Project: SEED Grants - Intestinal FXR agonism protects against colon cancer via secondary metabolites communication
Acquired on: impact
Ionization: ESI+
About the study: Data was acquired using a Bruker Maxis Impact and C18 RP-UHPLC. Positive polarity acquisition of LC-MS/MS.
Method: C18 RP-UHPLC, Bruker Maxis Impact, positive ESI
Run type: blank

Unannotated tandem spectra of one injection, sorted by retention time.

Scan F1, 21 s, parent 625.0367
**MAIN PEAKS [over 10%]** 623.032, 622.029, 540.006
**OTHER PEAKS [up to 10%]** 558.016, 541.007, 477.989, 475.995, 455.990, 415.974, 413.979, 393.968, 331.952

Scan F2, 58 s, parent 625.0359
**MAIN PEAKS [over 10%]** 623.032, 622.029, 540.004
**OTHER PEAKS [up to 10%]** 558.018, 541.010, 477.990, 475.994, 455.986, 415.972, 413.973, 393.973, 351.959

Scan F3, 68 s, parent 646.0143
**MAIN PEAKS [over 10%]** 646.020, 644.010
**OTHER PEAKS [up to 10%]** 632.323, 511.840, 491.210, 420.854, 395.014, 382.867, 337.200, 292.922

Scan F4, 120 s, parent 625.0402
**MAIN PEAKS [over 10%]** 623.031, 622.029, 540.005
**OTHER PEAKS [up to 10%]** 558.013, 541.007, 477.988, 475.991, 455.988, 415.973, 413.976, 393.972, 351.961

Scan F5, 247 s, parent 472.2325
**MAIN PEAKS [over 10%]** 184.106, 183.102, 182.095

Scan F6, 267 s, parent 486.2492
**MAIN PEAKS [over 10%]** 198.122, 197.118, 196.112
**OTHER PEAKS [up to 10%]** 182.091

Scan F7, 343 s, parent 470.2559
**MAIN PEAKS [over 10%]** 198.121, 197.118, 196.112
**OTHER PEAKS [up to 10%]** 470.254, 341.229, 184.109, 183.103, 182.096

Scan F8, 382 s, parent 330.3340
**MAIN PEAKS [over 10%]** 330.335, 312.322, 149.060, 106.089
**OTHER PEAKS [up to 10%]** 314.339, 313.317, 313.201, 297.294, 295.191, 286.308, 267.251, 266.914, 219.064, 204.927, 199.026, 184.099, 173.006, 172.980, 153.132, 150.056, 140.044, 112.992

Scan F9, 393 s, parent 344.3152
**MAIN PEAKS [over 10%]** 284.266, 283.262, 106.090
**OTHER PEAKS [up to 10%]** 327.184, 311.194, 303.178, 280.310, 265.137, 248.940, 246.884, 241.229, 240.241, 222.942, 221.031, 211.130, 210.893, 201.106, 194.944, 184.831, 179.038, 163.076, 162.963, 155.139, 152.986, 109.102, 106.110, 105.037, 88.075

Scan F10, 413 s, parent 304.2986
**MAIN PEAKS [over 10%]** 304.298, 80.052
**OTHER PEAKS [up to 10%]** 291.112, 283.809, 214.169, 190.089, 185.831, 171.011, 153.094, 144.872, 132.082, 118.973, 98.976, 96.893, 81.064

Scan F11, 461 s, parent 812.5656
**MAIN PEAKS [over 10%]** 554.547, 553.540, 552.536, 326.312, 184.075
**OTHER PEAKS [up to 10%]** 751.135, 712.227, 666.693, 646.051, 644.010, 585.865, 562.508, 560.141, 534.567, 534.538, 530.277, 480.674, 449.845, 442.827, 440.668, 417.276, 387.993, 347.966, 346.277, 325.151, 310.207, 285.305, 284.297, 269.161, 209.078, 201.127, 158.043, 95.106, 86.097

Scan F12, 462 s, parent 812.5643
**MAIN PEAKS [over 10%]** 554.533, 553.537, 552.532, 326.304, 184.073
**OTHER PEAKS [up to 10%]** 763.334, 659.010, 637.523, 636.795, 606.363, 599.912, 596.129, 593.015, 576.117, 551.908, 536.526, 436.936, 429.815, 415.298, 411.216, 337.244, 325.140, 270.997, 266.284, 249.110, 110.101, 107.089

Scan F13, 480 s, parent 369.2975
**MAIN PEAKS [over 10%]** 369.299
**OTHER PEAKS [up to 10%]** 367.215, 349.252, 346.840, 315.158, 312.805, 281.870, 267.911, 252.918, 238.922, 227.903, 211.918, 206.877, 201.937, 197.054, 186.076, 183.113, 157.074, 155.131, 139.972, 131.972, 111.046

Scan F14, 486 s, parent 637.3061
**MAIN PEAKS [over 10%]** 637.309, 582.246, 581.241, 526.182, 525.176, 393.086, 337.024
**OTHER PEAKS [up to 10%]** 600.656, 583.242, 556.656, 497.701, 497.436, 471.130, 470.107, 439.751, 409.005, 404.754, 391.254, 389.254, 369.785, 367.714, 350.261, 309.029, 261.775, 261.004, 196.995, 190.167, 189.160, 184.069, 147.115, 132.093, 116.033

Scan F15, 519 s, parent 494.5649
**MAIN PEAKS [over 10%]** 494.571
**OTHER PEAKS [up to 10%]** 441.211, 414.077, 407.705, 403.824, 380.322, 357.267, 329.897, 309.111, 284.962, 279.025, 272.313, 255.013, 207.070, 199.068, 188.923, 186.032, 168.139, 155.962, 133.106, 95.083

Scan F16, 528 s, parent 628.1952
**MAIN PEAKS [over 10%]** 373.077, 371.100, 360.031, 359.027, 357.071, 356.070, 355.069, 341.015, 303.023, 299.060, 285.010, 281.051, 266.997, 226.047, 225.042, 224.063, 223.062, 167.054
**OTHER PEAKS [up to 10%]** 522.943, 454.122, 445.110, 429.089, 372.111, 368.399, 361.023, 358.070, 305.013, 301.063, 300.063, 287.007, 271.931, 244.220, 227.026, 207.032, 117.119, 97.105

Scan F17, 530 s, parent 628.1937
**MAIN PEAKS [over 10%]** 373.085, 371.105, 360.027, 359.029, 357.065, 356.070, 355.070, 341.015, 303.021, 301.056, 299.062, 287.009, 285.008, 281.049, 268.988, 267.000, 226.049, 225.041, 224.061, 223.064
**OTHER PEAKS [up to 10%]** 431.089, 372.101, 361.026, 358.072, 342.023, 304.017, 300.061, 298.080, 283.042, 268.000, 227.125, 227.013, 207.033, 168.052, 149.045, 147.067

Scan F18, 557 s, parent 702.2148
**MAIN PEAKS [over 10%]** 429.090, 373.078, 371.101, 360.030, 359.029, 357.066, 356.075, 355.070, 341.020, 303.021, 301.059, 300.066, 299.061, 286.012, 285.012, 281.049, 225.043, 223.063, 184.073, 167.058
**OTHER PEAKS [up to 10%]** 445.123, 430.092, 372.103, 361.027, 342.020, 305.015, 297.079, 283.029, 268.973, 266.999, 239.095, 227.044, 226.043, 224.070, 207.031, 168.061

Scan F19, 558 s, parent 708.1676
**MAIN PEAKS [over 10%]** 708.173, 361.030, 359.065, 358.068, 357.068, 356.069, 223.067, 184.075
**OTHER PEAKS [up to 10%]** 635.126, 566.556, 432.081, 431.097, 430.088, 384.743, 374.877, 373.104, 372.102, 371.141, 360.021, 355.067, 313.271, 303.020, 302.061, 301.064, 300.059, 299.077, 285.022, 276.896, 226.044, 225.059, 224.070, 186.078, 167.051, 166.099, 162.905, 111.083

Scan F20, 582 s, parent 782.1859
**MAIN PEAKS [over 10%]** 782.187, 361.026, 358.066, 357.066, 356.067, 355.073, 299.064
**OTHER PEAKS [up to 10%]** 739.256, 448.124, 447.122, 445.945, 432.096, 431.085, 376.077, 375.082, 374.076, 373.102, 362.024, 360.029, 359.032, 343.012, 301.078, 301.056, 300.057, 297.078, 286.014, 269.983, 227.036, 226.064, 225.084, 225.054, 223.053, 221.087, 201.080, 195.009, 184.073

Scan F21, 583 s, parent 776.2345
**MAIN PEAKS [over 10%]** 430.084, 429.091, 373.089, 371.100, 361.024, 359.026, 358.074, 357.065, 356.066, 355.071, 303.017, 300.058, 299.061, 297.078, 285.006, 281.048, 225.042, 224.064, 223.065, 167.055, 149.045
**OTHER PEAKS [up to 10%]** 431.085, 360.025, 343.009, 342.768, 342.024, 341.015, 301.062, 286.003, 283.055, 268.980, 239.099, 227.024, 186.092, 169.027, 123.133

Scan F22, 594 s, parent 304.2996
**MAIN PEAKS [over 10%]** 304.298, 224.896
**OTHER PEAKS [up to 10%]** 302.286, 290.169, 287.150, 285.136, 285.092, 283.020, 262.153, 256.874, 246.913, 245.938, 235.899, 228.114, 220.103, 217.883, 214.985, 202.891, 202.085, 195.107, 164.005, 162.129, 156.886, 155.081, 146.011, 107.069

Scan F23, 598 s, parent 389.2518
**MAIN PEAKS [over 10%]** 389.249, 387.304, 387.269, 387.231, 105.073
**OTHER PEAKS [up to 10%]** 341.210, 305.124, 299.060, 243.098, 225.039, 224.067, 219.059, 215.127, 199.082, 149.019

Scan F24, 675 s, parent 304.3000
**MAIN PEAKS [over 10%]** 304.303, 80.046
**OTHER PEAKS [up to 10%]** 302.286, 302.168, 290.179, 262.148, 249.109, 239.868, 227.905, 226.902, 224.893, 217.888, 212.232, 210.914, 201.052, 192.876, 186.091, 180.869, 158.980, 148.905, 140.955, 138.097, 133.986, 133.081, 119.085, 115.091, 80.947

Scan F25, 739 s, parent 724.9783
**MAIN PEAKS [over 10%]** 711.956, 703.958, 702.964, 701.960, 683.951, 582.017
**OTHER PEAKS [up to 10%]** 713.962, 704.962, 685.958, 684.958, 681.958, 663.944, 643.931, 637.935, 619.938, 602.014, 562.005, 560.998

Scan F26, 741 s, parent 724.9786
**MAIN PEAKS [over 10%]** 703.958, 702.966, 701.962, 683.953, 582.017
**OTHER PEAKS [up to 10%]** 724.976, 713.941, 712.970, 711.954, 704.964, 685.947, 684.956, 682.963, 681.958, 663.979, 663.937, 622.024, 602.025, 560.997, 349.871

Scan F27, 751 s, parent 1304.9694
**MAIN PEAKS [over 10%]** 1304.970, 703.959, 702.970, 701.961, 683.949
**OTHER PEAKS [up to 10%]** 713.950, 711.959, 704.967, 685.964, 681.948, 320.925, 230.896
